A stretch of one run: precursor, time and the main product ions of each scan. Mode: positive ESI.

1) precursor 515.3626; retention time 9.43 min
mz_values = { 98.981, 116.993, 117.088, 149.132, 161.134, 183.072, 196.973, 256.257, 273.187, 283.259, 432.357, 437.383, 475.417, 495.341, 512.508, 512.566, 513.346, 513.503 };
intensity_values = { 403, 613, 371, 339, 549, 420, 339, 403, 452, 290, 564, 339, 290, 403, 1000, 355, 516, 371 };

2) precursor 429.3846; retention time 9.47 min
mz_values = { 121.063, 127.145, 133.103, 165.090, 167.067, 173.137, 177.092, 191.107, 203.172, 219.138, 249.135, 262.827, 263.168, 282.234, 386.354, 387.358, 427.302, 427.837 };
intensity_values = { 117, 93, 201, 213, 102, 90, 147, 111, 78, 84, 81, 87, 105, 138, 368, 81, 1000, 105 };

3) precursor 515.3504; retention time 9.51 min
mz_values = { 83.056, 159.093, 160.073, 169.064, 173.137, 216.102, 225.111, 233.064, 252.263, 334.004, 417.244, 425.335, 463.380, 469.312, 487.284, 512.504, 513.422, 515.356 };
intensity_values = { 67, 46, 38, 58, 46, 44, 38, 58, 50, 40, 52, 56, 79, 50, 56, 91, 73, 1000 };

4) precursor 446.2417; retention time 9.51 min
mz_values = { 99.039, 133.107, 139.073, 150.047, 209.103, 359.034, 371.186, 385.345, 386.347, 387.350, 399.226, 400.237, 402.373, 427.360, 442.338, 443.335, 444.326, 446.241 };
intensity_values = { 322, 448, 563, 345, 276, 368, 287, 494, 356, 345, 368, 437, 437, 356, 621, 1000, 299, 782 };

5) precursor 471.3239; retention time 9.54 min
mz_values = { 98.984, 165.092, 196.136, 237.224, 259.155, 291.283, 349.197, 352.735, 395.061, 420.210, 468.322, 468.545, 469.311, 471.327 };
intensity_values = { 58, 63, 56, 56, 53, 71, 51, 66, 56, 81, 152, 43, 51, 1000 };

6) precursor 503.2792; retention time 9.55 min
mz_values = { 87.053, 121.101, 123.119, 183.099, 238.155, 275.106, 291.225, 299.038, 356.297, 409.173, 457.219, 457.266, 458.253, 484.392, 501.246, 501.344, 503.287 };
intensity_values = { 47, 60, 55, 90, 78, 47, 55, 93, 83, 40, 40, 75, 57, 55, 85, 180, 1000 };

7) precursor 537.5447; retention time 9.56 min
mz_values = { 125.067, 130.858, 133.104, 163.144, 184.889, 223.068, 264.266, 281.297, 282.278, 356.068, 367.216, 373.099, 453.430, 454.894, 471.016, 481.419, 489.919, 535.213 };
intensity_values = { 58, 60, 58, 80, 62, 62, 102, 66, 1000, 69, 71, 100, 58, 60, 69, 62, 58, 95 };

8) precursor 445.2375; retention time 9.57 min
mz_values = { 137.109, 149.949, 204.221, 255.158, 283.073, 342.194, 359.025, 363.002, 371.238, 399.234, 403.373, 429.098, 431.387, 443.295, 443.333, 445.242 };
intensity_values = { 103, 77, 74, 58, 90, 87, 71, 100, 84, 55, 55, 87, 87, 271, 332, 1000 };

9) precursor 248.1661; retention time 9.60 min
mz_values = { 107.965, 124.086, 148.084, 163.144, 165.113, 192.028, 225.042 };
intensity_values = { 49, 1000, 75, 39, 59, 55, 55 };

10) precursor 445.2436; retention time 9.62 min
mz_values = { 130.086, 140.048, 151.075, 159.117, 197.220, 233.086, 246.196, 277.013, 341.193, 359.028, 399.243, 429.083, 430.100, 442.168, 443.262, 443.302, 443.330, 445.241 };
intensity_values = { 58, 48, 66, 37, 83, 46, 70, 66, 64, 41, 43, 72, 54, 39, 91, 159, 250, 1000 };

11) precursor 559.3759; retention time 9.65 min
mz_values = { 81.067, 83.054, 115.072, 124.086, 125.091, 177.044, 188.154, 197.121, 213.007, 229.157, 230.965, 252.268, 307.188, 393.091, 556.363, 557.249, 557.373, 559.378 };
intensity_values = { 92, 116, 191, 152, 96, 109, 109, 109, 92, 116, 135, 106, 122, 92, 175, 129, 162, 1000 };

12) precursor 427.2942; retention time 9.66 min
mz_values = { 165.101, 166.099, 174.982, 213.121, 233.156, 239.179, 239.223, 363.252, 387.359, 388.037, 425.173, 425.330 };
intensity_values = { 1000, 324, 338, 406, 378, 230, 284, 216, 297, 311, 743, 392 };

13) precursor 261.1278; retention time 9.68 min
mz_values = { 219.186, 259.264, 261.129 };
intensity_values = { 103, 87, 1000 };

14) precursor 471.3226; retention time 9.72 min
mz_values = { 137.004, 194.117, 236.846, 261.187, 304.068, 355.153, 380.318, 410.228, 425.196, 425.290, 456.329, 468.371, 469.409 };
intensity_values = { 875, 531, 531, 906, 500, 594, 625, 781, 1000, 1000, 875, 562, 719 };

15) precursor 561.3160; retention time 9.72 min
mz_values = { 124.082, 125.039, 190.899, 224.139, 231.210, 282.281, 309.323, 310.310, 314.190, 360.336, 440.493, 515.321, 516.312, 559.280, 559.314, 559.381, 559.513, 561.324 };
intensity_values = { 131, 63, 59, 59, 61, 328, 63, 171, 70, 78, 74, 66, 61, 68, 91, 666, 110, 1000 };

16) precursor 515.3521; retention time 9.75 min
mz_values = { 162.905, 185.944, 190.903, 256.261, 367.181, 381.211, 442.405, 466.386, 467.362, 469.238, 469.317, 473.344, 481.128, 495.508, 497.422, 513.384, 513.773, 515.355 };
intensity_values = { 58, 67, 30, 60, 37, 32, 51, 30, 46, 33, 40, 70, 58, 35, 30, 86, 49, 1000 };

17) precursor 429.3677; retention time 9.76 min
mz_values = { 83.091, 99.077, 122.073, 138.138, 149.134, 165.049, 165.091, 166.094, 177.086, 179.138, 205.122, 247.160, 250.181, 401.345, 414.705, 427.302, 427.349, 429.371 };
intensity_values = { 62, 40, 61, 45, 41, 39, 422, 53, 78, 38, 47, 67, 43, 38, 40, 1000, 71, 501 };

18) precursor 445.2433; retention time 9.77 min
mz_values = { 131.086, 147.079, 155.150, 165.085, 175.152, 181.117, 239.134, 311.177, 354.240, 359.018, 366.153, 381.197, 399.239, 400.254, 427.360, 443.269, 443.334, 445.241 };
intensity_values = { 24, 47, 30, 58, 21, 20, 24, 21, 23, 18, 24, 31, 35, 18, 18, 44, 152, 1000 };

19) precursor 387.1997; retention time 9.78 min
mz_values = { 136.045, 142.122, 147.115, 149.135, 190.894, 201.167, 222.866, 282.153, 299.143, 327.306, 329.007, 341.192, 342.199, 346.163, 353.246, 378.780, 385.245, 387.200 };
intensity_values = { 62, 77, 82, 77, 62, 62, 62, 77, 69, 79, 57, 228, 102, 104, 59, 102, 183, 1000 };

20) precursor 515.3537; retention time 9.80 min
mz_values = { 93.069, 144.080, 190.906, 221.085, 233.182, 237.156, 253.155, 283.260, 316.804, 317.123, 323.992, 327.199, 452.276, 469.339, 497.326, 512.497, 513.503, 515.353 };
intensity_values = { 45, 42, 65, 42, 71, 71, 56, 40, 45, 33, 34, 38, 60, 36, 34, 80, 36, 1000 };

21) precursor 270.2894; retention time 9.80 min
mz_values = { 101.114, 116.109, 142.118 };
intensity_values = { 607, 1000, 1000 };

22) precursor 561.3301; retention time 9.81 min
mz_values = { 118.093, 124.086, 157.120, 191.167, 281.293, 282.281, 305.250, 310.306, 315.155, 315.760, 343.863, 394.235, 479.326, 515.327, 525.288, 559.382, 559.516, 561.324 };
intensity_values = { 52, 174, 75, 47, 70, 187, 48, 309, 50, 55, 55, 47, 52, 100, 45, 729, 194, 1000 };

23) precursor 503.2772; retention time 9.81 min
mz_values = { 98.982, 166.108, 185.130, 203.104, 234.113, 248.123, 248.989, 283.024, 434.037, 434.078, 447.271, 456.056, 457.277, 458.281, 470.201, 501.304, 501.374 };
intensity_values = { 263, 232, 316, 295, 221, 232, 316, 189, 337, 179, 232, 263, 1000, 653, 242, 284, 906 };

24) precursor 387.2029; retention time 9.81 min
mz_values = { 80.945, 84.060, 135.120, 227.009, 241.233, 256.168, 283.156, 339.353, 341.191, 368.341, 385.257, 385.290, 385.326, 387.200 };
intensity_values = { 61, 83, 61, 47, 76, 47, 40, 54, 231, 54, 300, 113, 59, 1000 };

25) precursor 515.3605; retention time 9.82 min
mz_values = { 142.058, 158.108, 168.916, 190.890, 206.897, 228.231, 256.256, 259.124, 277.222, 283.265, 389.233, 469.311, 471.320, 512.346, 512.408, 512.505, 513.520, 515.356 };
intensity_values = { 38, 46, 48, 46, 68, 64, 70, 42, 44, 68, 38, 38, 35, 51, 31, 90, 42, 1000 };

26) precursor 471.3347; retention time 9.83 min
mz_values = { 87.044, 139.111, 176.113, 182.118, 193.050, 220.128, 225.176, 236.003, 240.010, 310.311, 378.096, 397.115, 400.963, 424.361, 468.256, 468.354, 469.209, 469.360 };
intensity_values = { 744, 698, 1000, 698, 511, 465, 581, 465, 674, 465, 581, 628, 535, 442, 628, 767, 651, 651 };

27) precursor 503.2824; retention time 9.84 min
mz_values = { 82.075, 121.013, 226.111, 275.262, 289.075, 399.231, 400.233, 415.232, 455.807, 457.273, 458.274, 458.305, 485.302, 489.658, 501.336, 501.377, 503.284 };
intensity_values = { 49, 72, 49, 72, 49, 47, 47, 40, 54, 105, 42, 54, 44, 77, 310, 135, 1000 };

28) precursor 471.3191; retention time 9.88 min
mz_values = { 85.099, 159.115, 166.052, 177.108, 194.111, 221.136, 261.163, 303.912, 322.998, 373.181, 396.104, 412.415, 465.890, 466.521, 469.141, 469.229, 469.420, 469.462 };
intensity_values = { 436, 546, 346, 309, 473, 327, 364, 509, 418, 400, 327, 727, 1000, 473, 473, 346, 364, 418 };

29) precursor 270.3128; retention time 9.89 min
mz_values = { 85.093, 124.090, 148.086, 191.000, 200.200, 204.987, 211.093, 225.221, 253.093, 254.242, 270.315 };
intensity_values = { 84, 89, 89, 65, 98, 57, 76, 57, 57, 76, 1000 };

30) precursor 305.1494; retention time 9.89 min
mz_values = { 146.089, 233.051, 287.102, 288.145, 303.141, 303.319 };
intensity_values = { 345, 483, 345, 362, 1000, 362 };

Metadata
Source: Homo sapiens
Instrument: maXis
Study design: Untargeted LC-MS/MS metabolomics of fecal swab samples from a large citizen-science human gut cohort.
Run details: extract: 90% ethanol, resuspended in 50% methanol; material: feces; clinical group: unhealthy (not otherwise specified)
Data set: AmericanGut3K dataset
Accession: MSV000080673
